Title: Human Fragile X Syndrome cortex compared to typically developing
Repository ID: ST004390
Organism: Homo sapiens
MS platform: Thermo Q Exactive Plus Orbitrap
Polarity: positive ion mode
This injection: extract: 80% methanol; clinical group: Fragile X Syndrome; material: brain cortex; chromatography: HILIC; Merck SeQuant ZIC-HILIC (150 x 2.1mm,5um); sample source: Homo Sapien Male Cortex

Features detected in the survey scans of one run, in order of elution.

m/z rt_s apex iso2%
111.092 9 5.1e5 -
191.085 9 2.2e5 -
131.064 9 2.1e5 -
369.084 9 1.3e5 -
153.139 9 9.5e4 -
171.157 9 6.7e4 -
118.083 9 5.6e4 -
463.198 9 5.4e4 -
231.149 9 3.7e4 -
436.170 9 3.6e4 -
184.189 9 3.2e4 -
150.128 9 2.8e4 -
139.123 10 2.8e5 -
127.123 10 1.2e5 -
105.954 13 3.8e5 -
224.914 13 3.7e5 -
226.913 13 3.7e5 -
278.038 13 3.1e5 -
274.097 13 2.0e5 -
276.096 13 9.7e4 -
123.965 13 6.2e4 -
445.408 13 3.9e4 -
277.180 13 3.4e4 -
195.138 13 2.2e4 -
114.063 15 4.8e4 -
150.055 15 2.8e4 -
172.076 16 4.5e4 -
182.081 16 2.5e4 -
109.065 18 2.7e4 -
177.086 19 2.6e4 -
135.117 19 2.5e4 -
339.264 21 3.1e4 -
185.082 22 3.2e4 -
610.183 23 2.7e4 -
267.195 23 2.0e4 -
148.112 26 2.1e4 -
435.167 28 4.4e5 48
183.186 28 3.6e5 -
200.143 28 2.9e5 -
409.271 28 2.7e5 -
444.404 28 2.7e5 -
423.130 28 2.6e5 -
290.074 28 2.1e5 -
411.094 28 1.6e5 -
183.095 28 1.5e5 -
352.182 28 1.4e5 -
129.048 28 1.4e5 -
133.076 28 1.4e5 -
425.128 28 1.1e5 -
463.198 28 1.1e5 -
173.074 28 8.9e4 -
292.073 28 8.8e4 -
129.139 28 8.5e4 -
413.092 28 7.7e4 -
161.107 28 7.1e4 -
256.169 28 6.6e4 -
171.157 28 6.2e4 -
118.091 28 5.4e4 -
140.071 28 4.3e4 -
134.060 28 4.2e4 -
409.151 28 3.6e4 -
163.098 28 3.5e4 -
186.149 28 3.4e4 -
165.113 28 3.4e4 -
209.154 28 3.1e4 -
212.081 28 3.1e4 -
301.141 28 2.8e4 -
150.128 28 2.7e4 -
212.087 29 5.0e4 -
137.096 29 2.0e4 -
295.226 31 2.4e4 -
73.077 32 1.6e5 -
381.120 32 1.1e5 -
143.064 32 6.0e4 -
136.048 32 5.1e4 -
101.071 32 3.7e4 -
214.216 32 3.4e4 -
150.103 32 2.8e4 -
165.139 32 2.6e4 -
192.102 32 2.2e4 -
156.042 34 1.8e5 -
188.176 34 2.8e4 -
167.093 34 2.2e4 -
103.956 35 4.3e5 -
191.085 35 2.1e5 -
232.040 35 1.6e5 -
149.074 35 1.3e5 -
226.913 35 9.4e4 -
121.966 35 8.2e4 -
88.113 35 6.8e4 -
146.009 35 5.7e4 -
118.082 35 4.7e4 -
226.216 35 4.0e4 -
124.039 35 3.4e4 -
196.080 35 3.0e4 -
167.118 35 2.9e4 -
103.055 35 2.9e4 -
125.096 35 2.6e4 -
181.097 35 2.6e4 -
163.054 35 2.5e4 -
195.113 35 2.3e4 -
120.066 38 3.6e4 -
270.242 38 2.4e4 -
135.117 38 2.4e4 -
201.112 38 2.4e4 -
226.107 38 2.4e4 -
208.133 38 2.4e4 -
183.070 38 2.3e4 -
114.070 39 3.8e4 -
143.040 39 2.2e4 -
174.091 41 6.4e4 -
212.105 41 4.6e4 -
82.014 41 3.3e4 -
209.190 41 3.1e4 -
382.876 41 2.5e4 -
308.091 41 2.1e4 -
127.016 42 3.2e5 -
274.097 42 1.2e5 -
198.112 42 3.6e4 -
150.077 42 2.6e4 -
214.180 44 2.9e4 -
185.082 45 3.4e4 -
117.074 45 3.2e4 -
214.216 45 2.7e4 -
203.107 45 2.4e4 -
170.154 47 2.7e4 -
82.066 47 2.5e4 -
396.916 47 2.4e4 -
258.243 47 2.3e4 -
239.248 47 2.3e4 -
128.046 48 3.4e4 -
235.205 48 2.7e4 -
194.154 48 2.7e4 -
100.051 48 2.6e4 -
164.136 48 2.6e4 -
191.111 48 2.2e4 -
304.175 48 2.2e4 -
391.283 50 3.0e4 -
437.165 51 1.1e5 -
352.182 51 8.9e4 -
93.041 51 3.5e4 -
436.169 51 3.3e4 -
172.076 51 3.0e4 -
167.107 51 3.0e4 -
184.189 51 2.9e4 -
201.204 51 2.6e4 -
209.128 51 2.6e4 -
201.160 51 2.3e4 -
240.170 51 2.2e4 -
134.097 51 2.2e4 -
133.076 53 1.1e5 -
226.913 53 1.1e5 -
327.073 53 1.1e5 -
369.083 53 9.0e4 -
224.914 53 8.7e4 -
147.984 53 6.8e4 -
122.097 53 4.3e4 -
143.064 53 4.2e4 -
187.107 53 3.4e4 -
199.176 53 3.3e4 -
231.149 53 3.2e4 -
161.107 53 3.2e4 -
283.175 53 3.1e4 -
165.048 53 2.5e4 -
152.118 53 2.4e4 -
267.195 53 2.3e4 -
264.195 53 2.3e4 -
106.065 53 2.0e4 -
171.145 54 7.9e4 -
314.269 54 3.7e4 -
366.210 54 3.0e4 -
121.101 56 2.1e4 -
204.051 57 4.5e4 -
137.025 57 3.2e4 -
141.066 57 2.7e4 -
158.082 58 6.1e4 -
153.091 58 3.3e4 -
213.123 58 2.5e4 -
163.087 60 3.4e4 -
134.060 60 2.9e4 -
246.134 60 2.8e4 -
188.176 61 2.8e4 -
105.045 61 2.8e4 -
187.144 61 2.4e4 -
130.164 63 4.7e4 -
212.033 63 4.0e4 -
133.032 63 2.3e4 -
163.098 63 2.1e4 -
73.077 64 2.0e5 -
152.022 64 9.7e4 -
114.071 64 6.8e4 -
171.156 64 4.4e4 -
101.071 64 3.3e4 -
304.175 64 2.9e4 -
223.169 64 2.8e4 -
137.096 64 2.8e4 -
184.170 64 2.8e4 -
165.139 64 2.7e4 -
167.093 64 2.7e4 -
195.138 64 2.7e4 -
118.069 66 2.9e4 -
92.058 66 2.8e4 -
90.018 66 2.4e4 -
137.060 66 2.2e4 -
92.071 67 3.4e4 -
230.248 67 3.2e4 -
161.132 67 2.4e4 -
168.069 69 3.8e5 -
158.083 69 8.1e4 -
186.124 69 4.0e4 -
150.055 69 3.6e4 -
122.060 69 3.3e4 -
325.154 69 3.3e4 -
222.149 69 3.2e4 -
167.081 69 3.1e4 -
160.076 69 2.7e4 -
145.097 69 2.6e4 -
75.056 69 2.5e4 -
225.185 69 2.0e4 -
278.038 70 1.6e5 -
411.094 70 1.1e5 -
130.154 70 6.4e4 -
118.082 70 5.6e4 -
131.156 70 4.5e4 -
214.159 70 4.2e4 -
314.284 70 3.6e4 -
150.077 70 3.2e4 -
203.107 70 3.0e4 -
133.086 70 2.7e4 -
258.243 70 2.6e4 -
240.232 70 2.5e4 -
117.066 70 2.5e4 -
214.180 70 2.3e4 -
182.081 70 2.2e4 -
222.112 72 4.0e4 -
103.055 72 2.7e4 -
172.076 72 2.7e4 -
164.115 72 2.7e4 -
163.054 72 2.3e4 -
138.066 72 2.3e4 -
177.086 72 2.1e4 -
108.056 73 3.0e4 -
242.158 73 2.7e4 -
610.183 75 3.1e4 -
332.185 75 2.7e4 -
140.071 75 2.2e4 -
136.022 76 3.8e5 -
114.070 76 4.3e4 -
277.179 76 3.9e4 -
237.196 76 3.6e4 -
149.082 76 3.4e4 -
82.014 76 3.0e4 -
186.149 76 2.9e4 -
291.253 76 2.7e4 -
155.118 76 2.4e4 -
281.247 76 2.2e4 -
225.123 77 2.3e4 -
130.155 79 5.3e4 -
118.083 79 4.9e4 -
173.081 79 3.1e4 -
154.097 79 2.6e4 -
130.154 80 8.0e4 -
308.091 80 3.1e4 -
212.084 82 1.3e5 -
212.086 82 9.8e4 -
116.053 82 3.7e4 -
212.091 83 1.5e5 -
909.546 83 7.7e4 -
212.106 83 6.1e4 -
222.116 83 5.5e4 -
840.574 85 4.8e5 19
762.528 85 4.2e5 19
625.519 85 3.2e5 -
808.665 85 2.8e5 -
651.534 85 2.8e5 -
826.675 85 2.4e5 -
876.559 85 2.2e5 -
890.639 85 2.1e5 -
603.535 85 2.0e5 -
475.297 85 1.9e5 -
92.949 85 1.9e5 -
859.532 85 1.9e5 -
828.690 85 1.8e5 -
792.670 85 1.7e5 -
492.324 85 1.5e5 -
854.575 85 1.3e5 -
885.548 85 1.3e5 -
575.503 85 1.2e5 -
902.575 85 1.2e5 -
796.665 85 1.1e5 -
549.488 85 1.0e5 -
428.355 85 9.3e4 -
810.527 85 8.8e4 -
93.060 85 8.6e4 -
782.649 85 8.5e4 -
593.442 85 8.1e4 -
623.503 85 8.0e4 -
659.481 85 7.7e4 -
822.681 85 7.3e4 -
614.442 85 6.2e4 -
928.590 85 5.3e4 -
516.426 86 5.5e5 -
502.316 86 4.7e5 -
810.681 86 4.6e5 19
372.293 86 4.2e5 -
605.550 86 3.6e5 -
680.480 86 3.1e5 -
812.543 86 3.1e5 -
353.196 86 3.1e5 -
544.457 86 2.7e5 -
488.394 86 2.5e5 -
429.314 86 1.9e5 -
371.101 86 1.8e5 -
814.558 86 1.7e5 -
551.503 86 1.6e5 -
368.388 86 1.6e5 -
530.348 86 1.5e5 -
816.574 86 1.3e5 -
87.839 86 1.2e5 -
818.589 86 1.2e5 -
708.512 86 1.1e5 -
824.696 86 1.1e5 -
355.284 86 1.0e5 -
814.676 86 9.6e4 -
501.285 86 9.6e4 -
628.194 86 9.3e4 -
834.527 86 9.1e4 -
327.253 86 9.0e4 -
579.533 86 8.8e4 -
554.176 86 8.3e4 -
736.542 86 8.0e4 -
655.566 86 7.6e4 -
648.629 86 7.4e4 -
636.398 86 7.0e4 -
355.070 86 6.9e4 -
800.660 86 6.8e4 -
646.613 86 6.7e4 -
468.389 86 6.5e4 -
615.455 86 6.4e4 -
558.379 86 6.3e4 -
87.951 86 6.2e4 -
548.332 86 5.9e4 -
337.201 86 5.7e4 -
726.587 86 5.5e4 -
73.717 86 5.5e4 -
854.707 86 5.2e4 -
838.710 86 5.2e4 -
338.341 88 5.0e5 -
312.326 88 3.5e5 -
505.411 88 3.1e5 -
758.569 88 2.4e5 -
298.310 88 2.4e5 -
806.570 88 1.3e5 -
340.357 88 1.2e5 -
223.064 88 1.2e5 -
518.311 88 9.9e4 -
499.269 88 8.8e4 -
297.082 88 8.1e4 -
368.352 88 7.8e4 -
702.213 88 7.4e4 -
748.528 88 7.3e4 -
424.363 88 6.9e4 -
310.310 88 6.3e4 -
380.337 88 6.2e4 -
658.411 88 6.2e4 -
384.383 88 6.1e4 -
592.372 88 5.9e4 -
354.373 88 5.6e4 -
445.120 88 4.9e4 -
732.555 89 3.2e5 -
782.569 89 2.7e5 -
706.538 89 1.5e5 -
768.553 89 1.5e5 -
692.919 89 1.3e5 -
326.341 89 1.3e5 -
369.351 89 8.7e4 -
680.424 89 7.3e4 -
750.543 89 6.8e4 -
460.294 89 5.4e4 -
773.945 91 4.0e5 -
736.927 91 2.8e5 -
728.603 91 2.8e5 -
788.615 91 2.6e5 15
810.600 91 2.0e5 -
699.245 91 1.9e5 -
776.558 91 1.8e5 -
729.590 91 1.7e5 -
264.268 91 1.1e5 -
84.509 91 1.1e5 -
745.251 91 8.3e4 -
981.339 91 6.5e4 -
504.322 91 6.5e4 -
352.321 91 6.1e4 -
746.568 91 5.9e4 -
765.440 91 5.1e4 -
84.620 91 4.7e4 -
103.956 92 4.9e5 -
787.961 92 3.8e5 -
449.348 92 3.2e5 -
703.574 92 2.9e5 -
